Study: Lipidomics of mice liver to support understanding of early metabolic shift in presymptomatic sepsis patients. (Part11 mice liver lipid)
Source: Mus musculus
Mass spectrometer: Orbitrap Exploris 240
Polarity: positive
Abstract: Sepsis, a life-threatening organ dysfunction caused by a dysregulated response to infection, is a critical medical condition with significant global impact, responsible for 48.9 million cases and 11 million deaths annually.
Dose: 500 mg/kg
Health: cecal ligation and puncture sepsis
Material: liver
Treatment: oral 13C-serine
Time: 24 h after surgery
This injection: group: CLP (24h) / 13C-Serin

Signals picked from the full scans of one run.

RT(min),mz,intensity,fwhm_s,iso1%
13.73,614.409,1.2e5,14,-
13.74,1312.066,1.2e6,3,96
13.74,645.545,8.7e5,3,40
13.74,341.305,6.5e5,4,26
13.74,729.498,5.0e5,4,54
13.74,623.501,5.0e5,6,37
13.74,1353.206,4.8e5,3,108
13.74,674.608,4.0e5,5,62
13.74,735.513,3.8e5,3,-
13.74,1297.144,3.6e5,3,87
13.74,523.451,3.4e5,5,30
13.74,1352.206,2.8e5,3,-
13.74,725.485,2.6e5,3,-
13.74,676.588,2.5e5,3,-
13.74,682.486,2.3e5,21,-
13.74,753.562,1.9e5,5,-
13.74,639.659,1.6e5,8,-
13.74,1020.844,1.6e5,8,-
13.74,732.545,1.6e5,7,75
13.74,875.652,1.5e5,7,-
13.74,937.752,1.5e5,14,-
13.74,720.874,1.4e5,22,-
13.74,361.274,1.4e5,3,-
13.74,1238.047,1.3e5,3,-
13.74,985.724,1.3e5,9,-
13.75,688.584,1.1e6,3,58
13.75,866.663,4.7e5,4,62
13.75,1288.065,3.8e5,3,-
13.75,610.184,2.6e5,49,-
13.75,541.461,2.1e5,4,-
13.75,653.572,2.1e5,4,-
13.75,782.082,2.0e5,5,-
13.75,828.651,1.4e5,7,65
13.76,693.567,1.1e6,4,39
13.76,980.334,4.6e5,4,86
13.76,952.301,3.3e5,4,74
13.76,744.671,1.6e5,3,-
13.76,788.478,1.5e5,8,-
13.76,929.222,1.4e5,3,-
13.77,926.269,1.3e6,3,62
13.77,889.231,1.4e5,3,-
13.79,730.352,2.1e5,3,-
13.79,725.397,1.3e5,3,-
13.80,746.326,6.9e5,3,32
13.81,758.606,2.0e5,4,45
13.81,1058.255,1.7e5,6,82
13.82,658.554,5.5e5,5,60
13.82,604.594,5.3e5,4,28
13.82,774.601,4.1e5,4,55
13.82,868.681,4.1e5,5,68
13.82,679.672,3.5e5,4,70
13.82,632.538,2.7e5,3,48
13.83,576.572,8.7e5,4,57
13.83,667.670,7.8e5,4,61
13.83,640.642,1.5e5,3,-
13.83,740.221,1.3e5,7,-
13.84,1177.210,9.9e5,5,112
13.84,1293.240,9.2e5,3,98
13.84,1232.272,5.5e5,5,-
13.84,639.639,2.2e5,3,-
13.84,1087.160,2.1e5,3,103
13.84,1279.224,2.0e5,3,102
13.84,848.635,2.0e5,5,-
13.84,566.549,2.0e5,4,-
13.84,1086.159,1.6e5,3,-
13.84,1206.240,1.6e5,5,66
13.85,810.682,1.3e6,4,65
13.85,1236.177,8.3e5,8,120
13.85,1176.209,8.0e5,5,-
13.85,1233.274,7.0e5,4,98
13.85,1292.238,6.8e5,4,-
13.85,842.663,6.4e5,5,59
13.85,1076.286,5.2e5,3,-
13.85,1075.288,4.7e5,3,-
13.85,837.681,3.8e5,4,59
13.85,603.535,3.5e5,4,37
13.85,1264.202,2.6e5,4,108
13.85,705.498,2.3e5,3,-
13.85,706.498,2.3e5,9,-
13.85,701.486,1.8e5,3,-
13.85,728.496,1.7e5,16,-
13.85,633.508,1.5e5,8,-
13.85,644.499,1.4e5,7,-
13.85,1204.237,1.4e5,5,-
13.85,1278.221,1.3e5,7,-
13.86,790.688,7.5e5,5,62
13.86,1264.060,5.1e5,3,111
13.86,694.635,4.8e5,4,52
13.86,711.516,3.6e5,4,47
13.86,950.801,3.6e5,5,55
13.86,341.305,2.8e5,5,-
13.86,692.619,2.7e5,3,43
13.86,922.770,2.4e5,9,56
13.86,628.552,2.2e5,9,61
13.86,955.758,2.1e5,5,68
13.86,978.833,1.8e5,5,89
13.86,337.274,1.8e5,4,-
13.86,600.468,1.5e5,63,-
13.86,1306.977,1.4e5,3,-
13.86,1006.866,1.3e5,3,-
13.86,971.730,1.3e5,3,67
13.86,1102.318,1.2e5,3,-
13.86,550.628,1.2e5,6,-
13.87,669.544,1.0e6,5,51
13.87,784.666,8.9e5,4,57
13.87,806.648,8.2e5,4,68
13.87,789.684,7.8e5,5,-
13.87,685.517,5.0e5,4,59
13.87,927.728,1.9e5,6,61
13.87,706.634,1.4e5,4,-
13.88,1082.254,2.1e5,3,104
13.88,756.634,1.5e5,7,-
13.88,753.564,1.3e5,3,-
13.90,698.255,8.6e5,6,65
13.90,691.672,1.9e5,3,50
13.90,1382.292,1.4e5,3,-
13.90,214.918,1.2e5,15,-
13.91,684.570,1.2e6,4,57
13.91,705.688,5.1e5,4,53
13.91,824.618,1.3e5,5,-
13.91,520.486,1.3e5,20,-
13.92,602.587,1.1e6,4,42
13.92,356.909,2.2e5,13,-
13.92,282.905,1.7e5,34,-
13.93,685.436,1.0e6,29,50
13.93,1074.286,8.3e5,4,94
13.93,658.553,6.9e5,3,-
13.93,1131.349,5.0e5,3,84
13.93,1130.348,3.4e5,4,-
13.93,827.700,2.7e5,5,62
13.93,760.463,2.4e5,18,-
13.93,779.574,2.3e5,4,-
13.93,740.554,2.1e5,10,-
13.93,721.203,2.0e5,3,-
13.93,778.582,1.7e5,13,98
13.93,701.193,1.6e5,4,-
13.93,691.507,1.4e5,10,-
13.93,1390.192,1.4e5,10,-
13.93,540.411,1.4e5,6,-
13.93,522.597,1.4e5,8,-
13.93,222.112,1.2e5,14,-
13.94,1262.379,1.3e6,4,109
13.94,1261.373,8.2e5,4,-
13.94,1241.274,5.2e5,4,109
13.94,203.086,4.9e5,6,-
13.94,1247.358,4.2e5,3,-
13.94,1222.162,3.4e5,3,-
13.94,774.566,2.7e5,5,-
13.94,1186.310,2.6e5,3,-
13.94,1116.244,2.6e5,3,75
13.94,299.062,2.2e5,5,-
13.94,566.570,2.1e5,10,-
13.94,625.237,2.1e5,47,-
13.94,753.061,1.7e5,5,-
13.94,811.103,1.4e5,5,-
13.94,227.450,1.4e5,6,-
13.94,390.400,1.4e5,7,-
13.94,486.867,1.3e5,8,-
13.94,359.029,1.3e5,4,-
13.94,662.832,1.2e5,20,118
13.94,936.568,1.2e5,32,-
13.94,226.159,1.2e5,29,-
13.95,823.666,5.2e5,5,61
13.95,1136.253,4.2e5,5,64
13.95,1135.255,3.1e5,5,-
13.95,1190.313,3.0e5,5,117
13.95,715.675,2.4e5,4,-
13.95,274.274,2.4e5,379,-
13.95,611.185,2.4e5,16,-
13.95,686.202,1.9e5,41,-
13.95,418.880,1.8e5,30,-
13.95,371.101,1.7e5,42,-
13.95,745.548,1.5e5,6,-
13.95,891.653,1.5e5,6,-
13.95,759.897,1.4e5,6,-
13.95,628.381,1.4e5,22,-
13.95,700.427,1.3e5,22,-
13.96,701.409,5.6e5,28,-
13.96,1134.254,2.6e5,6,-
13.96,731.534,2.0e5,5,-
13.96,1386.193,1.6e5,12,-
13.96,520.333,1.2e5,59,-
13.97,833.605,1.1e6,4,63
13.97,269.226,9.0e5,5,22
13.97,564.644,7.3e5,3,54
13.97,849.578,4.8e5,3,55
13.97,1328.226,4.0e5,9,98
13.97,1069.366,3.6e5,3,79
13.97,870.698,3.4e5,3,72
13.97,1068.365,3.2e5,3,-
13.97,522.443,3.1e5,5,36
13.97,1326.227,2.6e5,19,-
13.97,584.473,1.8e5,10,-
13.97,687.444,1.7e5,34,-
13.97,223.064,1.2e5,26,-
13.98,828.650,1.3e6,4,65
13.98,1096.398,7.6e5,3,91
13.98,884.713,5.5e5,4,56
13.98,856.682,3.9e5,4,66
13.98,1082.366,3.7e5,3,83
13.98,1081.361,3.2e5,3,-
13.98,818.226,2.5e5,3,56
13.98,1292.238,2.5e5,3,-
13.98,350.892,2.0e5,32,-
13.98,1389.193,1.6e5,5,-
13.98,605.512,1.4e5,3,-
13.99,1057.277,5.2e5,4,91
13.99,1056.276,4.2e5,4,-
13.99,1061.267,2.2e5,3,72
13.99,1114.339,1.6e5,3,76
13.99,1443.257,1.3e5,4,-
14.00,685.517,7.9e5,4,48
14.00,860.326,4.1e5,3,-
14.00,861.328,3.8e5,3,70
14.00,692.618,2.4e5,3,51
14.00,706.635,1.7e5,4,-
14.02,569.433,3.3e5,22,-
14.02,631.527,1.4e5,4,-
14.02,626.572,1.3e5,3,-
14.03,1232.273,8.8e5,4,116
14.03,1140.734,2.6e5,3,89
14.03,1067.646,1.5e5,3,103
14.04,622.614,6.0e5,4,-
14.04,623.617,4.2e5,4,64
14.04,1130.348,3.8e5,5,99
14.04,644.595,3.8e5,4,-
14.04,681.541,2.8e5,4,47
14.04,645.599,2.6e5,4,-
14.04,676.588,2.6e5,3,47
14.04,646.603,2.5e5,3,-
14.04,1204.239,2.3e5,6,118
14.04,1218.250,2.0e5,4,109
14.04,697.517,1.5e5,3,71
14.04,1134.347,1.4e5,4,-
14.04,1103.318,1.4e5,5,83
14.04,597.601,1.2e5,4,-
14.05,593.598,6.5e5,5,40
14.05,666.687,6.1e5,5,48
14.05,1074.287,5.2e5,5,92
14.05,596.597,1.4e5,4,-
14.06,615.580,2.0e5,5,-
14.06,668.621,1.2e5,11,-
14.08,587.423,1.8e5,4,-
14.09,269.226,1.1e6,5,22
14.09,548.460,3.8e5,5,42
14.10,666.640,1.9e5,6,53
14.10,245.100,1.6e5,149,-
14.10,693.688,1.4e5,3,-
14.11,707.703,7.5e5,4,56
14.11,616.603,5.8e5,4,49
14.11,1172.306,5.7e5,4,100
14.11,648.629,4.4e5,5,63
14.11,672.568,3.5e5,3,58
14.11,1144.272,2.6e5,3,99
14.11,702.413,2.5e5,27,35
14.11,670.611,2.2e5,5,-
14.11,688.622,1.8e5,6,44
14.11,671.614,1.6e5,3,-
14.11,1385.289,1.6e5,25,-
14.11,1158.280,1.6e5,4,104
14.13,630.580,5.7e5,4,45
14.13,1327.227,3.3e5,18,-
14.13,1208.299,2.3e5,3,63
14.13,590.587,2.2e5,4,-
14.13,681.687,1.9e5,4,63
14.13,591.590,1.5e5,3,-
14.13,1207.302,1.2e5,3,-
14.14,996.310,1.3e6,3,91
14.14,608.598,5.5e5,4,54
14.14,1382.290,1.6e5,26,-
14.15,711.531,2.1e5,4,-
14.15,798.682,1.5e5,5,-
14.15,657.544,1.4e5,9,-
14.15,820.663,1.4e5,3,53
14.15,735.536,1.3e5,8,-
14.15,652.589,1.3e5,3,-
14.16,1176.210,1.2e6,4,114
14.16,1232.272,6.4e5,4,114
14.16,695.559,2.9e5,4,44
14.16,690.602,2.5e5,4,55
14.16,576.535,2.2e5,34,-
14.16,1324.322,1.3e5,6,73
14.17,889.303,1.6e5,3,75
14.17,1226.304,1.5e5,9,-
14.19,966.226,8.9e5,4,83
14.19,816.300,2.5e5,4,-
14.19,835.618,1.2e5,4,-
14.20,744.592,1.4e6,4,60
14.20,765.522,1.0e6,3,43
14.20,749.547,9.7e5,4,71
14.20,634.614,6.8e5,4,-
14.20,635.616,4.6e5,4,-
14.20,1067.643,3.7e5,3,76
14.20,1140.733,3.6e5,4,112
14.20,682.181,2.1e5,7,-
14.20,1383.291,1.8e5,13,-
14.20,811.599,1.8e5,4,-
14.20,724.042,1.6e5,11,-
14.20,817.942,1.3e5,18,-
14.20,701.192,1.3e5,19,171
14.20,483.409,1.3e5,44,-
14.20,672.490,1.3e5,8,-
14.20,686.505,1.2e5,9,-
14.21,1322.392,1.3e6,4,104
14.21,1336.396,1.1e6,5,132
14.21,656.595,6.9e5,3,-
14.21,1335.391,6.4e5,5,-
14.21,1317.293,5.9e5,4,73
14.21,1321.377,3.9e5,3,-
14.21,1315.294,3.6e5,4,115
14.21,707.703,2.7e5,5,-
14.21,772.622,2.6e5,4,-
14.21,748.541,2.5e5,5,-
14.21,844.678,2.2e5,7,63
14.21,778.916,1.8e5,9,-
14.21,899.651,1.8e5,3,-
14.21,646.475,1.7e5,6,-
14.21,626.235,1.7e5,45,-
14.21,840.124,1.4e5,21,-
14.21,728.495,1.4e5,28,-
14.21,729.497,1.4e5,6,-
14.21,672.568,1.3e5,3,-
14.21,654.333,1.3e5,7,-
14.21,549.416,1.3e5,7,-
14.21,757.556,1.2e5,9,-
14.21,611.628,1.2e5,36,-
14.21,740.640,1.2e5,26,-
14.21,662.497,1.2e5,5,-
14.23,905.668,2.4e5,6,79
14.23,739.887,1.7e5,15,-
14.23,731.536,1.7e5,18,-
14.24,745.549,2.1e5,7,-
14.24,774.566,1.6e5,7,-
14.24,587.366,1.5e5,13,64
14.24,714.525,1.4e5,5,-
14.24,869.145,1.3e5,11,-
14.25,732.544,1.5e5,6,-
14.25,1040.635,1.4e5,4,95
14.25,765.226,1.3e5,5,-
14.25,557.349,1.3e5,11,-
14.25,1281.973,1.2e5,3,-
14.26,687.514,8.1e5,5,49
14.26,341.305,3.7e5,4,-
14.26,1232.040,3.4e5,3,92
14.26,749.485,3.3e5,3,-
14.26,684.203,3.2e5,44,-
14.26,817.472,2.5e5,5,-
14.26,682.502,2.5e5,3,-
14.26,394.353,1.4e5,83,-
14.27,670.635,7.1e5,3,34
14.27,313.274,5.0e5,4,19
14.27,597.545,4.5e5,3,38
14.27,750.408,3.9e5,5,60
14.27,677.486,3.2e5,5,52
14.27,755.502,2.8e5,5,-
14.27,704.510,2.2e5,8,-
14.27,1188.370,1.4e5,6,-
14.28,1174.307,1.6e5,5,74
14.28,662.833,1.5e5,6,-
14.28,1323.319,1.3e5,5,-
14.28,1006.863,1.3e5,10,-
14.29,1056.275,4.7e5,5,-
14.29,1242.080,3.0e5,4,85
14.29,894.696,2.2e5,4,53
14.29,668.618,1.6e5,7,-
14.29,682.636,1.4e5,6,-
14.30,645.543,1.3e6,4,44
14.30,640.588,9.5e5,5,51
14.30,1170.417,7.3e5,3,109
14.30,1057.276,6.5e5,5,70
14.30,721.596,5.9e5,3,49
14.30,661.518,5.9e5,4,44
14.30,1155.381,3.3e5,3,-
14.30,1142.379,2.4e5,3,114
14.30,1136.285,1.2e5,3,-
14.31,671.559,4.0e5,5,46
14.31,1156.384,3.9e5,3,101
14.31,666.604,3.6e5,5,46
14.31,716.641,2.6e5,4,-
14.31,695.559,2.6e5,3,-
14.31,690.599,2.5e5,7,-
14.31,711.530,2.1e5,6,-
14.32,1130.291,3.0e5,3,108
14.32,701.526,1.6e5,9,60
14.32,759.611,1.2e5,3,-
14.33,771.607,4.5e5,5,-
14.33,785.620,4.3e5,4,-
14.33,1132.295,4.1e5,3,57
14.33,770.608,3.5e5,4,-
14.33,540.447,2.0e5,71,-
14.33,817.608,1.8e5,16,-
14.33,789.577,1.6e5,5,-
14.33,720.873,1.6e5,15,-
14.33,784.666,1.3e5,14,-
14.33,610.661,1.3e5,5,-
14.33,1189.365,1.3e5,5,-
14.35,774.357,5.2e5,3,-
14.35,660.489,1.6e5,24,-
14.36,1397.169,5.0e5,3,115
14.36,1384.290,2.2e5,37,-
